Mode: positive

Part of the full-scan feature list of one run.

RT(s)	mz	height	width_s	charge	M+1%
635	492.266	2.8e1	8	-	-
636	516.304	1.8e1	5	-	-
636	143.958	1.6e1	3	-	-
636	113.014	1.4e1	5	-	-
637	141.963	4.5e1	7	-	-
637	139.989	2.4e1	4	-	-
637	1152.601	1.4e1	7	-	-
637	241.884	1.3e1	7	-	-
638	186.965	4.1e1	3	-	-
638	595.279	2.4e1	4	-	-
638	571.252	2.4e1	4	-	-
638	521.250	2.6e1	6	-	-
638	571.233	1.7e1	7	-	-
639	110.019	3.6e1	14	-	-
639	492.270	3.5e1	3	-	-
639	130.007	1.4e1	11	-	-
640	100.509	3.2e1	37	-	-
640	182.975	1.7e1	8	-	-
641	696.401	2.0e1	5	-	-
642	139.994	3.2e1	4	-	-
642	659.358	2.7e1	5	-	-
642	452.242	2.1e1	4	-	-
642	704.326	1.7e1	3	-	-
643	158.001	2.8e1	6	-	-
643	368.650	1.3e1	4	-	-
643	659.350	2.1e1	4	-	-
643	617.253	1.6e1	4	-	-
644	143.958	1.9e1	5	-	-
644	569.228	1.7e1	7	-	-
644	275.203	1.4e1	7	-	-
645	186.961	3.3e1	8	-	-
645	521.279	3.0e1	5	-	-
645	705.320	2.4e1	3	-	-
645	577.272	3.7e1	5	-	-
646	515.314	3.1e1	4	-	-
646	115.968	2.3e1	14	-	-
646	696.388	2.2e1	3	-	-
646	130.010	1.5e1	4	-	-
646	648.205	1.2e1	9	-	-
646	169.979	1.2e1	3	-	-
